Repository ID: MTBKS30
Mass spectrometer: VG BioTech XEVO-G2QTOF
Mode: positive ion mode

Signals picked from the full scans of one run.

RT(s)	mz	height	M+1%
342	526.266	3.4e2	-
342	158.965	2.3e2	-
342	437.271	1.8e2	-
342	130.965	1.3e2	-
343	467.237	3.3e2	-
343	139.110	1.9e2	-
348	107.085	5.3e2	-
348	1160.452	4.5e2	103
348	151.077	4.0e2	-
348	585.243	2.8e2	-
348	125.062	2.6e2	-
348	405.247	2.0e2	-
348	1130.485	1.6e2	68
350	1154.477	4.0e2	42
350	991.540	3.8e2	63
350	1174.471	3.6e2	26
350	1462.114	3.0e2	-
350	937.488	2.1e2	-
351	1074.497	5.6e2	-
351	319.190	4.8e2	-
351	416.234	4.1e2	-
351	151.074	3.9e2	-
351	965.362	3.2e2	-
351	363.131	2.8e2	-
351	95.085	2.7e2	-
351	571.221	2.2e2	-
351	737.306	2.0e2	-
351	584.253	1.5e2	-
351	1422.585	1.3e2	-
353	630.295	4.6e2	34
353	532.327	2.1e2	-
356	431.215	1.4e2	-
357	439.264	1.9e2	-
358	574.289	1.7e2	-
358	423.258	4.1e2	-
358	423.295	1.4e2	-
359	690.376	1.9e2	-
359	112.021	1.7e2	-
359	163.037	1.9e2	-
359	109.103	1.4e2	-
360	158.002	3.1e2	-
360	395.220	1.3e2	-
360	601.295	2.0e2	-
361	441.302	4.3e2	43
361	471.274	2.0e2	-
361	147.934	1.5e2	-
361	451.242	3.0e2	-
361	709.377	2.2e2	-
361	534.226	1.6e2	-
361	587.337	2.4e2	-
361	467.252	2.3e2	-
361	548.344	1.7e2	-
361	239.168	1.6e2	-
361	223.992	1.5e2	-
363	449.232	3.6e2	-
363	509.184	3.5e2	42
363	281.144	2.0e2	-
363	542.230	1.7e2	-
363	139.109	1.4e2	-
363	130.050	1.3e2	-
363	548.323	5.9e2	41
363	281.154	4.3e2	-
363	1006.540	3.8e2	-
363	170.087	3.3e2	-
363	1005.547	3.2e2	-
363	151.114	1.4e2	-
364	533.225	4.3e2	-
364	677.388	1.6e2	-
364	295.225	1.5e2	-
364	265.157	1.4e2	-
364	541.218	5.1e2	37
364	568.221	3.3e2	-
364	123.077	1.7e2	-
364	163.036	1.3e2	-
364	560.302	3.0e2	-
365	467.240	2.3e2	-
365	568.239	2.1e2	-
365	622.274	1.6e2	-
365	525.229	1.5e2	-
365	537.255	1.3e2	-
365	190.955	1.3e2	-
365	158.003	5.3e2	-
365	133.099	1.8e2	-
365	558.288	3.1e2	-
365	520.297	2.7e2	-
365	184.986	2.6e2	-
365	111.520	2.4e2	-
365	171.994	1.3e2	-
366	576.298	2.5e2	-
366	577.303	2.5e2	-
366	604.364	2.0e2	-
366	549.214	1.5e2	-
366	301.217	1.3e2	-
366	453.251	1.3e2	-
366	130.008	3.6e2	-
366	169.977	2.9e2	-
366	177.056	1.5e2	-
366	112.018	5.5e2	-
366	479.378	2.3e2	-
366	583.219	1.9e2	-
366	163.034	1.6e2	-
367	139.987	1.7e2	-
367	576.319	1.7e2	-
367	102.012	1.5e2	-
367	130.965	2.7e2	-
367	171.136	1.4e2	-
367	505.283	1.4e2	-
367	639.250	1.6e2	-
368	470.264	3.6e2	-
368	487.255	1.8e2	-
368	557.325	2.1e2	-
368	128.950	2.0e2	-
368	171.078	2.0e2	-
368	525.222	3.3e2	37
368	191.168	1.4e2	-
369	295.227	1.5e2	-
369	973.546	3.8e2	67
369	265.160	3.2e2	-
369	149.929	1.5e2	-
370	1073.505	3.5e2	-
370	191.163	2.4e2	-
370	453.257	2.1e2	-
370	453.268	2.3e2	-
370	467.237	1.9e2	-
370	469.252	4.3e2	-
370	188.958	2.5e2	-
370	489.285	2.4e2	-
370	505.231	2.4e2	-
370	163.039	1.8e2	-
371	1074.507	1.4e2	-
373	1075.526	2.3e2	-
374	587.266	2.5e2	-
374	389.239	1.9e2	-
374	608.197	1.5e2	-
375	107.085	2.9e2	-
375	1141.473	2.7e2	-
375	615.295	1.7e2	-
375	589.196	1.4e2	-
375	449.230	1.4e2	-
376	586.274	5.3e2	-
376	1055.507	5.1e2	-
376	614.284	2.1e2	-
376	1135.448	1.9e2	-
376	151.077	1.5e2	-
377	363.129	3.1e2	-
377	531.196	1.9e2	-
378	447.215	3.7e2	-
378	536.236	1.5e2	-
378	600.282	3.5e2	-
378	472.269	2.3e2	-
378	171.143	1.6e2	-
378	417.252	1.6e2	-
378	311.235	1.4e2	-
378	505.194	6.1e2	25
378	547.202	2.2e2	-
378	531.215	1.5e2	-
379	600.308	2.3e2	-
379	584.250	1.6e2	-
380	169.973	1.8e2	-
380	425.266	1.7e2	-
380	147.929	1.4e2	-
381	535.256	2.8e2	-
381	393.317	2.1e2	-
381	128.949	2.0e2	-
381	571.368	2.0e2	-
381	133.100	1.6e2	-
381	751.425	2.1e2	-
381	451.252	1.4e2	-
381	527.240	4.1e2	-
381	409.308	2.4e2	-
381	571.357	2.4e2	-
381	535.348	1.9e2	-
381	111.523	1.5e2	-
382	153.129	2.6e2	-
382	978.576	2.6e2	-
382	130.964	1.3e2	-
382	169.978	3.8e2	-
382	527.233	3.3e2	-
382	454.269	2.8e2	-
382	286.185	2.2e2	-
382	185.151	1.3e2	-
382	110.021	3.5e2	-
382	153.122	1.4e2	-
382	123.079	1.4e2	-
383	130.969	2.5e2	-
383	139.989	2.4e2	-
383	487.269	1.8e2	-
383	534.358	1.8e2	-
383	113.017	2.6e2	-
383	470.252	2.3e2	-
383	509.180	1.7e2	-
383	507.312	1.7e2	-
383	293.212	4.7e2	19
383	567.216	2.3e2	-
383	163.035	1.5e2	-
383	593.359	1.3e2	-
383	425.303	1.9e2	-
383	149.932	1.4e2	-
384	648.345	2.6e2	-
384	186.957	2.3e2	-
384	265.161	2.2e2	-
384	275.198	1.8e2	-
384	525.227	4.9e2	-
384	155.107	2.6e2	-
384	434.240	2.3e2	-
384	571.334	1.4e2	-
384	173.118	1.3e2	-
384	284.178	1.9e2	-
385	433.232	4.4e2	-
385	557.323	1.6e2	-
385	182.963	1.4e2	-
385	90.504	2.6e2	-
385	169.122	1.7e2	-
385	533.327	1.4e2	-
385	535.229	1.4e2	-
386	436.257	2.6e2	-
386	139.987	2.1e2	-
386	295.226	2.9e2	-
386	169.976	1.9e2	-
386	269.191	1.5e2	-
386	533.213	4.9e2	-
386	532.335	3.8e2	-
386	415.226	2.6e2	-
387	393.314	2.4e2	-
387	128.951	1.9e2	-
387	135.118	1.6e2	-
387	742.379	1.4e2	-
387	650.306	1.7e2	-
387	184.979	1.5e2	-
387	710.379	1.3e2	-
387	604.365	1.3e2	-
388	171.137	2.3e2	-
388	393.319	1.6e2	-
388	837.431	1.3e2	-
388	158.002	5.3e2	-
388	440.279	1.3e2	-
388	277.220	1.4e2	-
388	139.111	1.3e2	-
390	147.931	1.5e2	-
390	154.993	1.3e2	-
390	425.292	1.9e2	-
390	190.957	1.9e2	-
390	691.370	1.8e2	-
390	188.956	1.7e2	-
390	231.049	1.3e2	-
390	223.166	1.3e2	-
390	765.364	1.3e2	-
391	172.108	4.8e2	-
391	419.263	2.0e2	-
391	473.278	1.5e2	-
391	311.204	5.4e2	-
391	125.096	4.7e2	-
391	517.224	4.2e2	-
391	425.308	4.0e2	-
391	265.156	3.9e2	-
391	409.276	2.8e2	-
391	427.284	2.7e2	-
391	391.269	2.6e2	-
391	143.070	3.0e2	-
391	153.130	2.3e2	-
391	163.037	1.7e2	-
391	267.188	1.4e2	-
392	534.337	5.2e2	-
392	184.984	1.8e2	-
392	1141.486	1.7e2	-
392	419.255	1.4e2	-
392	454.271	3.9e2	-
392	153.125	3.2e2	-
392	609.215	2.4e2	-
392	536.237	2.2e2	-
392	535.348	2.0e2	-
393	527.240	2.9e2	-
393	473.290	2.0e2	-
393	923.534	1.3e2	-
393	417.243	2.6e2	-
393	223.987	1.4e2	-
394	509.240	2.9e2	-
394	184.988	2.1e2	-
394	489.300	1.9e2	-
394	527.246	1.8e2	-
394	690.356	1.5e2	-
394	154.990	1.3e2	-
395	516.339	2.9e2	-
395	90.507	2.1e2	-
395	509.231	4.0e2	-
395	185.154	2.1e2	-
395	433.227	1.6e2	-
395	186.981	1.5e2	-
395	435.249	4.3e2	-
396	199.169	1.7e2	-
396	488.297	4.7e2	-
396	553.242	1.6e2	-
396	525.230	1.3e2	-
396	114.016	1.3e2	-
396	267.174	3.3e2	-
396	112.519	1.8e2	-
396	147.932	1.7e2	-
396	148.059	1.4e2	-
396	197.155	1.3e2	-
396	149.928	1.3e2	-
396	158.005	3.4e2	-
396	433.235	2.9e2	-
396	516.330	2.3e2	-
396	503.185	1.4e2	-
396	449.232	1.3e2	-
397	110.020	3.2e2	-
397	125.098	1.4e2	-
397	567.222	1.6e2	-
397	171.994	1.3e2	-
397	482.254	1.3e2	-
397	111.521	3.2e2	-
397	130.051	1.3e2	-
397	365.142	4.2e2	-
397	184.987	2.4e2	-
397	493.194	2.3e2	-
397	185.155	1.7e2	-
397	139.112	1.5e2	-
397	253.186	1.3e2	-
397	465.224	2.0e2	-
397	439.290	1.7e2	-
397	183.138	1.4e2	-
398	439.283	3.2e2	-
398	90.508	2.0e2	-
398	199.989	1.5e2	-
399	454.267	4.0e2	-
399	527.192	3.4e2	-
399	569.237	3.2e2	-
399	128.951	2.4e2	-
399	527.228	1.7e2	-
399	454.261	2.8e2	-
399	381.140	2.8e2	-
399	139.988	2.4e2	-
399	436.255	2.3e2	-
399	112.520	1.8e2	-
400	451.242	3.2e2	-
400	267.169	2.3e2	-
400	534.339	2.0e2	-
400	285.186	1.9e2	-
400	182.961	1.6e2	-
400	507.212	2.2e2	-
400	363.120	2.1e2	-
400	190.955	1.5e2	-
400	488.299	3.8e2	-
400	486.291	1.8e2	-
400	224.165	1.4e2	-
400	836.432	2.8e2	-
400	381.132	1.7e2	-
401	514.323	2.5e2	42
401	569.251	2.2e2	-
401	158.005	3.5e2	-
401	130.005	2.2e2	-
401	836.410	1.6e2	-
402	139.988	2.3e2	-
402	471.268	2.1e2	-
402	153.129	1.7e2	-
402	285.190	1.6e2	-
402	525.218	3.0e2	-
402	532.333	3.0e2	-
402	90.506	2.8e2	-
402	787.311	2.1e2	-
402	455.268	2.0e2	-
402	163.038	1.8e2	-
403	487.274	5.2e2	29
403	767.390	3.0e2	-
403	441.304	2.5e2	-
403	265.167	2.3e2	-
403	437.268	2.0e2	-
403	787.360	1.7e2	79
403	261.223	1.4e2	-
403	283.165	3.0e2	-
403	255.211	1.8e2	-
403	533.235	1.7e2	-
403	147.932	1.7e2	-
403	471.278	1.7e2	-
404	128.950	2.0e2	-
404	441.290	1.3e2	-
404	424.281	3.8e2	-
404	405.281	3.6e2	-
404	153.124	1.5e2	-
404	139.110	2.1e2	-
405	188.962	1.4e2	-
405	190.961	1.3e2	-
405	190.955	1.4e2	-
405	536.235	2.2e2	-
405	536.314	1.5e2	-
406	750.386	2.5e2	-
406	171.137	2.3e2	-
406	308.091	1.7e2	-
406	148.061	1.6e2	-
406	195.992	1.4e2	-
406	451.255	2.7e2	-
406	110.021	2.2e2	-
406	90.504	2.8e2	-
406	564.357	2.5e2	-
406	518.221	2.0e2	-
406	511.242	1.7e2	-
406	349.175	1.3e2	-
406	517.227	4.6e2	30
406	535.240	3.3e2	-
406	485.250	2.9e2	-
